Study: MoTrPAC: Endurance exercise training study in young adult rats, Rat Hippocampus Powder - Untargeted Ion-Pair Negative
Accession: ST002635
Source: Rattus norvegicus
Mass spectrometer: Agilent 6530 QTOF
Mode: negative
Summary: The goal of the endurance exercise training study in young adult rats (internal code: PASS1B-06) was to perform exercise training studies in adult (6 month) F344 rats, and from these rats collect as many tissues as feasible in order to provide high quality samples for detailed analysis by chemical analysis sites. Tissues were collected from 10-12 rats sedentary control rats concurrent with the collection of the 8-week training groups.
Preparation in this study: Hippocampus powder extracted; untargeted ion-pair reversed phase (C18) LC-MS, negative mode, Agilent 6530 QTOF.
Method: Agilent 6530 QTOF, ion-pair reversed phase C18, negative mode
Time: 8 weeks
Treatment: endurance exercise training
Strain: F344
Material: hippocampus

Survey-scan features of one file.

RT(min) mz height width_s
6.70 841.010 1.5e3 7
6.70 678.956 1.5e3 9
6.70 723.007 1.3e3 9
6.70 932.974 1.3e3 7
6.70 268.983 1.2e3 10
6.70 1126.961 1.2e3 8
6.70 970.926 1.1e3 7
6.71 453.020 4.0e3 7
6.71 917.002 2.4e3 7
6.71 1110.995 2.3e3 7
6.71 1007.010 2.1e3 7
6.71 1028.992 1.6e3 6
6.71 1079.055 1.6e3 8
6.71 834.995 1.5e3 8
6.71 1051.950 1.4e3 20
6.71 866.939 1.3e3 9
6.71 470.999 1.2e3 9
6.71 461.048 1.1e3 9
6.71 964.918 1.1e3 10
6.73 819.028 4.5e3 9
6.73 746.979 3.0e3 8
6.73 1013.022 2.5e3 8
6.73 647.014 1.9e3 7
6.73 813.014 1.7e3 7
6.73 1104.984 1.6e3 6
6.73 885.060 1.3e3 10
6.73 350.978 1.1e3 7
6.73 1035.001 1.0e3 9
6.73 464.925 9.9e2 7
6.75 552.984 3.8e3 7
6.75 1185.036 3.4e3 7
6.75 1179.020 3.0e3 6
6.75 1194.996 2.7e3 7
6.75 1119.000 2.5e3 7
6.75 1069.020 2.2e3 6
6.75 940.976 2.1e3 8
6.75 994.984 2.0e3 5
6.75 985.022 1.9e3 5
6.75 1188.984 1.8e3 6
6.75 666.058 1.7e3 6
6.75 742.967 1.6e3 5
6.75 936.962 1.5e3 6
6.75 1136.929 1.5e3 8
6.75 1108.978 1.4e3 6
6.75 948.951 1.3e3 9
6.75 1056.922 1.3e3 9
6.75 627.034 1.1e3 8
6.75 1089.009 9.9e2 5
6.75 838.072 9.6e2 6
6.76 1022.984 4.4e3 8
6.76 724.996 4.3e3 7
6.76 472.064 4.2e3 7
6.76 78.960 3.9e3 10
6.76 1016.968 3.3e3 8
6.76 752.994 3.2e3 8
6.76 1075.038 3.1e3 6
6.76 844.954 2.6e3 8
6.76 440.992 2.4e3 7
6.76 822.972 2.3e3 7
6.76 574.963 2.1e3 8
6.76 1001.004 1.9e3 7
6.76 300.049 1.9e3 12
6.76 946.990 1.6e3 6
6.76 570.953 1.6e3 7
6.76 1130.965 1.6e3 8
6.76 672.939 1.5e3 8
6.76 570.282 1.4e3 9
6.76 1034.944 1.4e3 6
6.76 626.035 1.3e3 8
6.76 914.978 1.2e3 4
6.76 1163.051 1.0e3 6
6.76 534.189 9.9e2 8
6.78 656.975 4.0e3 11
6.78 1038.949 3.2e3 8
6.78 1044.966 1.9e3 8
6.78 341.005 1.7e3 7
6.78 650.959 1.4e3 9
6.78 1095.008 1.2e3 7
6.78 398.938 1.2e3 5
6.80 850.971 3.2e3 9
6.80 1134.970 1.9e3 10
6.81 688.052 4.1e3 5
6.81 389.097 3.6e3 5
6.81 1032.078 2.9e3 3
6.81 986.038 2.5e3 4
6.81 1076.044 2.5e3 3
6.83 516.040 4.5e3 4
6.83 770.064 3.5e3 4
6.83 1100.130 2.7e3 4
6.83 1196.152 2.2e3 4
6.83 534.012 1.7e3 6
6.83 614.018 1.4e3 4
6.83 178.885 1.3e3 5
6.85 905.133 4.1e3 4
6.85 1130.205 3.9e3 5
6.85 841.093 2.8e3 4
6.85 1170.159 2.6e3 5
6.85 1172.162 2.5e3 3
6.85 580.122 2.4e3 5
6.85 1084.168 2.4e3 3
